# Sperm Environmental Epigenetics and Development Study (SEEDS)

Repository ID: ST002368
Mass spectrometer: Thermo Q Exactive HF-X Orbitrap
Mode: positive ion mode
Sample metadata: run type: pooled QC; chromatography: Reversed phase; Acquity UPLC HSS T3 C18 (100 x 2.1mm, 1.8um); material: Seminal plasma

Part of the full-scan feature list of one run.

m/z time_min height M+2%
634.3278 7.95 5.3e6 -
118.1226 7.98 1.9e7 -
634.5785 7.98 6.5e6 -
565.2832 7.98 4.2e6 -
438.2485 7.98 2.6e6 -
241.1045 7.98 1.6e6 -
317.1357 7.98 1.0e6 -
225.0432 7.98 1.0e6 -
758.5824 7.98 8.3e5 -
134.1176 8.01 9.4e6 -
332.2428 8.01 1.6e6 -
183.0992 8.03 3.3e6 -
227.1252 8.03 1.9e6 -
143.1067 8.03 1.6e6 -
109.1013 8.03 1.2e6 -
169.0835 8.03 1.2e6 -
125.0962 8.03 1.1e6 -
700.6457 8.03 1.0e6 -
231.1540 8.03 1.0e6 -
139.0729 8.06 2.4e7 -
771.6462 8.06 2.4e7 -
617.5182 8.06 2.2e7 -
617.7186 8.06 1.9e7 -
771.3956 8.06 1.5e7 -
617.9192 8.06 1.3e7 -
617.3178 8.06 1.2e7 -
717.1171 8.06 4.2e6 -
408.2379 8.06 3.2e6 -
245.1571 8.06 2.0e6 -
665.9477 8.06 1.2e6 -
625.1073 8.06 1.1e6 -
777.3920 8.06 1.1e6 -
625.3075 8.06 9.2e5 -
777.1413 8.06 8.6e5 -
363.1775 8.09 1.1e7 -
410.2535 8.09 1.9e6 -
173.0288 8.11 2.2e7 -
166.9849 8.11 1.3e7 -
407.2038 8.11 1.3e7 -
331.1901 8.11 2.5e6 -
343.1837 8.11 2.0e6 -
149.0106 8.11 1.4e6 -
955.5007 8.11 1.1e6 -
955.7011 8.11 1.1e6 -
796.2499 8.11 1.0e6 -
955.9020 8.11 9.5e5 -
185.1164 8.11 8.5e5 -
634.3302 8.14 1.5e7 -
634.5801 8.14 1.4e7 -
525.2883 8.14 1.1e7 -
207.0991 8.14 8.3e6 -
635.0808 8.14 5.1e6 -
167.1066 8.14 2.3e6 -
699.8916 8.14 1.5e6 -
233.1571 8.14 1.5e6 -
286.2010 8.17 2.4e7 -
845.4384 8.17 3.9e6 -
163.0754 8.17 2.6e6 -
638.0824 8.17 2.5e6 -
638.3331 8.17 2.1e6 -
755.1817 8.17 1.1e6 -
480.2592 8.19 1.6e6 -
796.9196 8.19 8.3e5 -
516.2957 8.22 1.6e7 -
514.2801 8.22 1.5e7 -
717.1169 8.22 4.4e6 -
717.3678 8.22 3.6e6 -
956.1025 8.22 8.7e5 -
173.0288 8.25 2.3e7 -
163.9766 8.25 2.1e7 -
166.9849 8.25 1.5e7 -
132.9583 8.25 1.4e7 -
134.1176 8.25 1.0e7 -
134.9965 8.25 8.7e6 -
609.3094 8.30 3.1e6 -
497.2858 8.30 2.3e6 -
783.3942 8.30 1.4e6 -
237.1096 8.30 1.2e6 -
261.1484 8.32 3.2e6 -
498.2708 8.32 1.9e6 -
222.5757 8.32 1.9e6 -
634.5766 8.32 1.8e6 -
118.1226 8.35 2.0e7 -
374.1709 8.35 1.8e7 2
118.9791 8.35 1.5e7 -
396.1529 8.35 1.4e7 2
319.1514 8.35 8.0e6 -
279.1589 8.35 7.1e6 -
420.2743 8.35 5.6e6 -
116.0707 8.35 4.7e6 -
482.2761 8.35 1.5e6 -
665.3252 8.35 9.8e5 -
307.1902 8.38 7.9e6 -
409.2196 8.38 4.3e6 -
333.2059 8.38 1.5e6 -
369.2270 8.38 1.2e6 -
223.1304 8.38 1.1e6 -
181.0287 8.38 1.0e6 -
209.1148 8.38 8.6e5 -
665.5763 8.38 8.5e5 -
351.2164 8.38 8.5e5 -
269.1470 8.40 5.1e6 -
172.1332 8.40 2.4e6 -
185.1151 8.40 2.2e6 -
181.0836 8.40 2.1e6 -
215.1390 8.40 2.1e6 -
154.1227 8.40 1.6e6 -
167.1043 8.40 8.8e5 -
103.0754 8.43 3.9e6 -
482.5299 8.43 1.2e6 -
241.1045 8.43 1.1e6 -
964.8078 8.46 1.0e7 -
80.4266 8.46 6.7e6 -
729.3529 8.46 4.4e6 -
733.3438 8.46 4.3e6 -
737.0855 8.46 3.7e6 -
589.8699 8.46 3.7e6 -
729.1017 8.46 3.3e6 -
482.7809 8.46 1.2e6 -
514.2800 8.48 7.4e6 -
634.5782 8.48 2.3e6 -
733.0932 8.48 2.0e6 -
195.0992 8.51 3.8e6 -
516.2957 8.54 4.0e6 -
357.1881 8.54 3.9e6 -
281.1746 8.54 1.3e6 -
263.1641 8.54 1.0e6 -
149.0103 8.59 1.7e6 -
211.1305 8.59 1.6e6 -
297.1847 8.59 1.3e6 -
724.8758 8.59 8.1e5 -
376.2481 8.62 2.6e6 -
161.0121 8.62 2.3e6 -
174.0288 8.62 1.7e6 -
338.1960 8.62 1.1e6 -
413.2068 8.62 8.6e5 -
118.1226 8.64 2.2e7 -
409.2195 8.64 1.3e7 -
134.9965 8.64 9.3e6 -
333.2058 8.64 5.0e6 -
369.2270 8.64 4.6e6 -
351.2163 8.64 4.2e6 -
315.1953 8.64 2.0e6 -
422.2898 8.64 1.4e6 -
682.7566 8.64 9.7e5 -
173.0288 8.67 2.3e7 -
163.9766 8.67 2.3e7 -
196.0029 8.67 1.8e7 -
132.9583 8.67 1.5e7 -
134.1176 8.67 1.1e7 -
140.0683 8.67 4.0e6 -
171.0335 8.67 2.6e6 -
145.0496 8.67 1.6e6 -
239.1252 8.67 1.1e6 -
229.1410 8.70 5.1e6 -
175.0257 8.70 1.7e6 -
285.1307 8.72 2.4e7 -
514.2802 8.72 1.9e6 -
502.2661 8.75 1.6e6 -
181.0287 8.75 1.0e6 -
185.1149 8.78 2.7e7 -
163.1329 8.78 2.9e6 -
687.5645 8.78 1.3e6 -
687.3636 8.78 9.4e5 -
213.1096 8.78 8.9e5 -
859.4557 8.78 8.8e5 -
310.2010 8.80 2.3e6 -
435.2200 8.83 1.4e6 -
405.1882 8.83 1.3e6 -
98.9842 8.86 8.9e6 -
155.0468 8.86 3.6e6 -
162.9892 8.86 3.6e6 -
161.0961 8.86 2.0e6 -
350.2323 8.86 2.0e6 -
301.1619 8.86 1.8e6 -
127.0156 8.86 1.3e6 -
163.9766 8.88 2.3e7 -
118.1226 8.88 2.3e7 -
166.9849 8.88 1.9e7 -
118.9790 8.88 1.8e7 -
132.9583 8.88 1.6e7 -
151.0053 8.88 1.5e7 -
134.1176 8.88 1.2e7 -
127.0347 8.88 5.8e6 -
136.9896 8.88 5.7e6 -
129.0303 8.88 4.1e6 -
155.0295 8.88 3.9e6 -
172.0326 8.88 2.4e6 -
83.0216 8.88 1.6e6 -
269.1357 8.88 1.5e6 -
156.9528 8.88 8.9e5 -
273.1670 8.91 1.7e6 -
804.5733 8.94 3.5e6 -
181.0710 8.94 2.1e6 -
661.6590 8.96 2.0e7 -
661.4921 8.96 1.7e7 -
349.2006 8.96 1.1e7 -
661.9931 8.96 8.0e6 -
331.1901 8.96 7.8e6 -
232.1619 8.96 6.6e6 -
163.0605 8.96 3.7e6 -
804.3726 8.96 3.1e6 -
801.3785 8.96 2.8e6 -
804.1720 8.96 2.7e6 -
804.7733 8.96 2.2e6 -
166.9849 8.99 1.9e7 -
196.0029 8.99 1.8e7 -
233.0783 8.99 1.4e7 -
223.1303 8.99 3.8e6 -
195.0867 8.99 3.3e6 -
213.1096 8.99 2.7e6 -
149.0598 8.99 2.5e6 -
189.0374 8.99 2.4e6 -
149.0108 8.99 1.9e6 -
88.9684 8.99 8.6e5 -
246.1649 9.01 9.2e6 -
345.1669 9.01 4.3e6 -
456.2412 9.01 3.2e6 -
257.1357 9.01 2.3e6 -
191.1042 9.01 1.8e6 -
133.1012 9.01 9.6e5 -
151.1118 9.01 9.0e5 -
389.1932 9.04 2.1e7 -
409.1895 9.04 1.9e7 -
452.3005 9.04 1.4e7 -
281.1897 9.04 1.0e7 -
273.1846 9.04 9.0e6 -
91.0543 9.04 2.5e6 -
95.0855 9.04 2.2e6 -
457.2330 9.04 1.7e6 -
105.0699 9.04 1.5e6 -
420.2377 9.04 1.1e6 -
237.1096 9.04 1.0e6 -
516.2956 9.06 1.4e6 -
203.1277 9.09 2.4e7 -
125.0962 9.09 1.5e7 -
259.0851 9.09 1.3e7 -
189.1122 9.09 8.2e6 -
157.1224 9.09 6.9e6 -
185.1172 9.09 6.2e6 -
107.0856 9.09 4.0e6 -
153.0911 9.09 3.9e6 -
297.0816 9.09 2.7e6 -
83.0855 9.09 2.6e6 -
171.1016 9.09 2.5e6 -
143.1068 9.09 2.2e6 -
101.0961 9.09 1.7e6 -
135.0805 9.09 1.6e6 -
300.2167 9.09 1.5e6 -
255.1201 9.09 1.2e6 -
450.2849 9.11 1.1e7 -
741.3588 9.11 7.5e6 -
741.1081 9.11 4.5e6 -
593.2884 9.11 2.1e6 -
472.2670 9.11 1.4e6 -
741.8602 9.13 2.8e6 -
409.2194 9.13 1.3e6 -
134.9965 9.16 7.8e6 -
181.0383 9.16 6.0e6 -
245.1535 9.16 1.4e6 -
170.9779 9.16 1.2e6 -
321.1670 9.16 1.1e6 -
195.0653 9.16 8.7e5 -
173.0288 9.19 2.2e7 -
132.9583 9.19 1.5e7 -
345.1670 9.19 1.5e7 -
305.1746 9.19 8.5e6 -
287.1640 9.19 2.2e6 -
197.0107 9.19 1.2e6 -
197.0063 9.19 9.0e5 -
136.9542 9.19 8.7e5 -
479.2463 9.21 1.7e6 -
456.2414 9.24 2.1e7 -
411.2053 9.24 1.2e7 -
261.1848 9.24 4.4e6 -
145.1013 9.24 2.4e6 -
131.0857 9.24 2.3e6 -
105.0700 9.24 2.2e6 -
107.0856 9.24 1.6e6 -
259.1692 9.24 1.3e6 -
235.1303 9.24 1.2e6 -
117.0699 9.24 1.2e6 -
147.1169 9.24 8.9e5 -
310.2011 9.26 1.1e7 -
405.1883 9.26 2.8e6 -
187.1329 9.28 2.7e7 -
109.1013 9.28 2.3e7 -
243.0903 9.28 8.3e6 -
155.1067 9.28 6.9e6 -
259.0626 9.28 5.9e6 -
217.0471 9.28 4.3e6 -
173.1173 9.28 3.9e6 -
213.1097 9.28 3.7e6 -
127.1119 9.28 2.5e6 -
163.0390 9.28 2.4e6 -
237.1096 9.28 2.3e6 -
290.0809 9.28 2.3e6 -
137.0962 9.28 2.1e6 -
258.0548 9.28 2.0e6 -
172.1332 9.28 2.0e6 -
209.1148 9.28 1.9e6 -
261.0630 9.28 1.8e6 -
217.0811 9.28 1.7e6 -
211.0641 9.28 1.1e6 -
190.1438 9.28 1.0e6 -
275.1165 9.28 9.7e5 -
465.3324 9.31 9.5e6 -
405.1584 9.31 1.3e6 -
295.1691 9.31 1.2e6 -
172.9789 9.31 1.1e6 -
785.1685 9.33 2.4e7 -
297.1847 9.33 1.9e7 -
784.9172 9.33 1.4e7 -
347.1827 9.33 8.6e6 -
628.3363 9.33 5.1e6 -
628.5369 9.33 4.7e6 -
289.1796 9.33 3.7e6 -
279.1742 9.33 3.6e6 -
271.1690 9.33 3.4e6 -
273.1847 9.33 2.9e6 -
413.1908 9.33 2.7e6 -
225.1637 9.33 1.8e6 -
163.0754 9.33 1.6e6 -
307.1902 9.36 6.3e6 -
452.3006 9.36 2.7e6 -
464.3008 9.36 2.6e6 -
315.2021 9.36 2.2e6 -
482.3112 9.36 2.1e6 -
671.3605 9.36 1.6e6 -
366.2272 9.36 1.0e6 -
229.1409 9.38 5.1e6 -
825.9321 9.38 2.6e6 -
166.9849 9.40 2.2e7 -
151.0053 9.40 1.5e7 -
450.2850 9.40 8.9e6 -
182.0236 9.40 6.9e6 -
501.2595 9.40 2.3e6 -
245.9852 9.40 1.3e6 -
267.1201 9.40 1.2e6 -
496.2694 9.43 3.5e6 -
649.3291 9.43 2.0e6 -
649.9324 9.43 1.5e6 -
164.9803 9.43 1.0e6 -
158.9641 9.43 9.1e5 -
385.2194 9.43 9.0e5 -
197.1149 9.43 8.2e5 -
811.4097 9.46 1.8e6 -
650.1331 9.46 8.4e5 -
649.1283 9.46 8.4e5 -
825.4259 9.48 3.4e6 -
807.9912 9.48 3.2e6 -
807.7905 9.48 2.9e6 -
807.5900 9.48 2.8e6 -
868.4422 9.48 2.8e6 -
811.6613 9.48 2.1e6 -
808.1908 9.48 1.8e6 -
649.5304 9.48 1.8e6 -
649.7314 9.48 1.5e6 -
811.1590 9.48 1.3e6 -
389.1932 9.51 2.1e7 20
825.6769 9.51 5.0e6 -
465.3323 9.51 3.9e6 -
246.1649 9.51 2.6e6 -
350.2041 9.51 1.9e6 -
332.1935 9.51 1.2e6 -
273.1846 9.53 2.5e7 -
289.1795 9.53 2.5e7 -
269.1897 9.53 2.4e7 -
271.1690 9.53 2.4e7 -
775.3942 9.53 2.0e7 -
213.1273 9.53 2.0e7 -
255.1741 9.53 1.8e7 -
243.1742 9.53 1.8e7 -
263.2003 9.53 1.8e7 -
91.0542 9.53 1.7e7 -
423.1462 9.53 1.5e7 41
131.0856 9.53 1.4e7 -
145.1012 9.53 1.3e7 -
201.1273 9.53 1.2e7 -
173.0961 9.53 1.1e7 -
203.1066 9.53 1.1e7 -
95.0855 9.53 1.1e7 -
105.0699 9.53 1.1e7 -
129.0699 9.53 1.1e7 -
225.1636 9.53 1.1e7 -
347.2215 9.53 1.1e7 -
171.1168 9.53 9.8e6 -
97.8004 9.53 9.8e6 -
187.1117 9.53 9.7e6 -
161.0961 9.53 9.5e6 -
215.1066 9.53 9.2e6 -
207.1015 9.53 9.0e6 -
217.1222 9.53 9.0e6 -
149.0961 9.53 8.7e6 -
245.1899 9.53 8.6e6 -
185.1325 9.53 8.6e6 -
143.0856 9.53 8.5e6 -
117.0699 9.53 8.5e6 -
227.1793 9.53 8.4e6 -
87.8024 9.53 8.4e6 -
